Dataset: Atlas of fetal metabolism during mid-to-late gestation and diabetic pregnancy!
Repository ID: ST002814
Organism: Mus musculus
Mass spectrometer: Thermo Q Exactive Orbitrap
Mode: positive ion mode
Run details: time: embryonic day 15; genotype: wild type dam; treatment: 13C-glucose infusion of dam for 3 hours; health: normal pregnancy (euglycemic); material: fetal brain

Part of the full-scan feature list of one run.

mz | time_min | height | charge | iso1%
519.1258 | 8.55 | 1.3e5 | 1 | 17
445.0598 | 8.55 | 1.1e5 | - | -
205.0815 | 8.55 | 1.1e5 | - | -
325.0426 | 8.55 | 9.9e4 | - | -
216.0139 | 8.55 | 7.1e4 | - | -
195.0163 | 8.55 | 5.4e4 | - | -
630.0706 | 8.55 | 5.0e4 | - | -
442.1842 | 8.55 | 4.0e4 | - | -
367.1121 | 8.55 | 3.2e4 | - | -
332.1557 | 8.55 | 2.5e4 | - | -
249.9985 | 8.55 | 2.3e4 | - | -
212.1269 | 8.60 | 2.0e5 | - | -
639.0716 | 8.60 | 1.9e5 | 1 | 17
212.0841 | 8.60 | 1.6e5 | - | -
213.0940 | 8.60 | 9.8e4 | - | -
212.0806 | 8.60 | 9.6e4 | - | -
615.1531 | 8.60 | 8.2e4 | - | -
315.1058 | 8.60 | 7.8e4 | - | -
180.0865 | 8.60 | 6.9e4 | - | -
227.2225 | 8.60 | 6.9e4 | - | -
109.0763 | 8.60 | 5.9e4 | - | -
260.0526 | 8.60 | 5.1e4 | - | -
279.6855 | 8.60 | 4.9e4 | - | -
348.0695 | 8.60 | 4.4e4 | - | -
138.0548 | 8.60 | 4.2e4 | - | -
255.0639 | 8.60 | 3.7e4 | - | -
450.0177 | 8.60 | 3.6e4 | - | -
422.0348 | 8.60 | 3.6e4 | - | -
613.1037 | 8.60 | 3.6e4 | - | -
318.1289 | 8.60 | 3.6e4 | - | -
614.1078 | 8.60 | 3.5e4 | - | -
212.0007 | 8.60 | 3.0e4 | - | -
639.1231 | 8.60 | 2.9e4 | - | -
212.0216 | 8.60 | 2.5e4 | - | -
257.1488 | 8.60 | 2.5e4 | - | -
168.0653 | 8.60 | 2.4e4 | - | -
193.1333 | 8.60 | 2.2e4 | - | -
191.0660 | 8.65 | 2.4e5 | - | -
146.0268 | 8.65 | 2.0e5 | - | -
564.0971 | 8.65 | 1.8e5 | - | -
148.0335 | 8.65 | 6.3e4 | - | -
491.0315 | 8.65 | 5.2e4 | - | -
132.1019 | 8.65 | 5.0e4 | - | -
960.1423 | 8.65 | 3.9e4 | - | -
347.1664 | 8.65 | 3.7e4 | - | -
383.2167 | 8.65 | 3.7e4 | - | -
413.0279 | 8.65 | 3.5e4 | - | -
272.0872 | 8.65 | 2.4e4 | - | -
630.1309 | 8.65 | 2.1e4 | - | -
189.1228 | 8.65 | 1.8e4 | - | -
128.0706 | 8.65 | 1.7e4 | - | -
311.0998 | 8.65 | 1.7e4 | - | -
247.0477 | 8.65 | 1.6e4 | - | -
569.0546 | 8.71 | 1.4e5 | - | -
749.1065 | 8.71 | 1.1e5 | 1 | 26
212.1050 | 8.71 | 1.0e5 | - | -
890.1248 | 8.71 | 6.3e4 | - | -
375.0433 | 8.71 | 5.7e4 | - | -
156.0696 | 8.71 | 4.6e4 | - | -
166.1072 | 8.71 | 2.5e4 | - | -
241.0484 | 8.76 | 2.2e5 | - | -
142.0073 | 8.76 | 1.9e5 | - | -
141.9805 | 8.76 | 1.8e5 | - | -
635.0993 | 8.76 | 1.6e5 | - | -
142.0197 | 8.76 | 9.9e4 | - | -
152.0471 | 8.76 | 9.6e4 | - | -
156.0546 | 8.76 | 8.8e4 | - | -
710.0733 | 8.76 | 6.9e4 | - | -
776.1175 | 8.76 | 6.2e4 | - | -
327.0075 | 8.76 | 2.7e4 | - | -
156.1021 | 8.76 | 2.7e4 | - | -
422.2234 | 8.76 | 2.5e4 | - | -
469.1048 | 8.76 | 2.2e4 | - | -
136.0967 | 8.76 | 2.2e4 | - | -
382.1334 | 8.76 | 1.9e4 | - | -
590.1278 | 8.76 | 1.9e4 | - | -
434.3336 | 8.76 | 1.7e4 | - | -
212.1750 | 8.81 | 1.6e5 | - | -
212.0609 | 8.81 | 1.5e5 | - | -
262.1028 | 8.81 | 1.1e5 | - | -
446.0456 | 8.81 | 1.0e5 | - | -
143.0234 | 8.81 | 6.9e4 | - | -
156.0819 | 8.81 | 5.2e4 | - | -
146.9802 | 8.81 | 4.3e4 | - | -
851.0915 | 8.81 | 3.4e4 | - | -
382.0673 | 8.81 | 3.1e4 | - | -
246.0486 | 8.81 | 3.0e4 | - | -
262.0260 | 8.81 | 2.8e4 | - | -
156.0498 | 8.81 | 2.8e4 | - | -
245.0893 | 8.81 | 2.2e4 | - | -
145.1333 | 8.81 | 2.1e4 | - | -
523.0863 | 8.81 | 1.7e4 | - | -
305.0267 | 8.86 | 1.8e5 | - | -
142.0452 | 8.86 | 1.7e5 | - | -
142.0205 | 8.86 | 1.3e5 | - | -
212.0635 | 8.86 | 1.2e5 | - | -
847.1204 | 8.86 | 1.1e5 | - | -
157.0737 | 8.86 | 1.1e5 | - | -
156.1276 | 8.86 | 1.0e5 | - | -
142.0217 | 8.86 | 7.6e4 | - | -
156.0700 | 8.86 | 6.5e4 | - | -
635.5918 | 8.86 | 6.3e4 | - | -
156.0712 | 8.86 | 5.3e4 | - | -
494.1323 | 8.86 | 5.3e4 | - | -
142.0336 | 8.86 | 5.2e4 | - | -
728.0828 | 8.86 | 4.7e4 | - | -
607.0387 | 8.86 | 4.6e4 | - | -
367.1639 | 8.86 | 4.6e4 | - | -
587.0652 | 8.86 | 4.5e4 | - | -
205.0221 | 8.86 | 4.0e4 | - | -
576.0725 | 8.86 | 3.8e4 | - | -
349.0538 | 8.86 | 3.4e4 | - | -
446.0325 | 8.86 | 3.1e4 | - | -
146.1650 | 8.86 | 3.1e4 | - | -
304.1607 | 8.86 | 3.0e4 | - | -
142.0370 | 8.86 | 2.9e4 | - | -
431.0904 | 8.86 | 2.7e4 | - | -
179.9820 | 8.86 | 2.7e4 | - | -
111.0748 | 8.86 | 2.4e4 | - | -
283.1701 | 8.86 | 2.3e4 | - | -
730.0454 | 8.86 | 2.3e4 | - | -
142.0397 | 8.86 | 2.3e4 | - | -
157.0833 | 8.86 | 2.2e4 | - | -
89.1078 | 8.86 | 1.9e4 | - | -
189.1132 | 8.86 | 1.8e4 | - | -
462.0102 | 8.86 | 1.7e4 | - | -
760.5828 | 8.86 | 1.3e4 | - | -
142.0084 | 8.92 | 1.7e5 | - | -
250.0505 | 8.92 | 1.3e5 | - | -
343.0114 | 8.92 | 1.1e5 | - | -
466.0200 | 8.92 | 1.0e5 | - | -
319.1605 | 8.92 | 9.8e4 | - | -
232.1401 | 8.92 | 5.0e4 | - | -
233.1493 | 8.92 | 4.1e4 | - | -
449.1091 | 8.92 | 3.9e4 | - | -
290.1450 | 8.92 | 3.7e4 | - | -
142.0185 | 8.92 | 3.6e4 | - | -
142.0353 | 8.92 | 3.1e4 | - | -
204.1341 | 8.92 | 2.5e4 | - | -
312.1311 | 8.92 | 2.2e4 | - | -
335.0630 | 8.92 | 2.2e4 | - | -
519.1777 | 8.97 | 1.0e5 | 1 | 23
156.0558 | 8.97 | 9.3e4 | - | -
235.0921 | 8.97 | 8.4e4 | - | -
156.0833 | 8.97 | 7.3e4 | - | -
247.1397 | 8.97 | 5.7e4 | - | -
171.0875 | 8.97 | 5.5e4 | - | -
205.0347 | 8.97 | 3.5e4 | - | -
219.1336 | 8.97 | 3.2e4 | - | -
409.1209 | 8.97 | 2.9e4 | - | -
263.1061 | 8.97 | 2.3e4 | - | -
295.1493 | 8.97 | 2.1e4 | - | -
82.0524 | 8.97 | 1.7e4 | - | -
284.0418 | 8.97 | 1.5e4 | - | -
365.2057 | 8.97 | 1.2e4 | - | -
325.1428 | 8.97 | 1.2e4 | - | -
338.0756 | 9.02 | 2.2e5 | 1 | 9
220.0033 | 9.02 | 1.4e5 | - | -
221.0765 | 9.02 | 1.3e5 | - | -
141.9827 | 9.02 | 1.2e5 | - | -
142.0724 | 9.02 | 1.1e5 | - | -
212.0154 | 9.02 | 1.1e5 | - | -
184.0092 | 9.02 | 1.0e5 | - | -
194.1174 | 9.02 | 1.0e5 | - | -
335.0730 | 9.02 | 9.2e4 | - | -
248.0872 | 9.02 | 8.9e4 | - | -
156.0264 | 9.02 | 8.2e4 | - | -
663.0594 | 9.02 | 7.8e4 | - | -
156.1297 | 9.02 | 7.0e4 | - | -
214.0142 | 9.02 | 5.8e4 | - | -
262.1390 | 9.02 | 4.8e4 | - | -
545.9855 | 9.02 | 4.6e4 | - | -
471.0937 | 9.02 | 4.2e4 | - | -
261.1202 | 9.02 | 4.1e4 | - | -
305.1082 | 9.02 | 3.6e4 | - | -
344.0580 | 9.02 | 3.5e4 | - | -
476.0923 | 9.02 | 3.3e4 | - | -
544.0088 | 9.02 | 3.0e4 | - | -
612.1125 | 9.02 | 2.2e4 | - | -
271.1045 | 9.02 | 1.9e4 | - | -
182.0811 | 9.02 | 1.8e4 | - | -
207.1240 | 9.02 | 1.3e4 | - | -
279.1007 | 9.02 | 1.1e4 | - | -
184.0664 | 9.07 | 1.1e5 | - | -
422.9778 | 9.07 | 7.4e4 | - | -
285.1204 | 9.07 | 4.8e4 | - | -
209.0589 | 9.07 | 4.6e4 | - | -
308.2359 | 9.07 | 4.4e4 | - | -
308.0325 | 9.07 | 4.3e4 | - | -
106.0502 | 9.07 | 4.1e4 | - | -
543.0741 | 9.07 | 4.0e4 | - | -
308.1088 | 9.07 | 3.7e4 | - | -
301.0700 | 9.07 | 3.2e4 | - | -
442.0350 | 9.07 | 3.1e4 | - | -
179.0483 | 9.07 | 2.8e4 | - | -
281.0292 | 9.07 | 2.7e4 | - | -
380.1574 | 9.07 | 2.7e4 | - | -
465.0773 | 9.07 | 2.6e4 | - | -
217.0817 | 9.07 | 2.6e4 | - | -
304.0786 | 9.07 | 2.5e4 | - | -
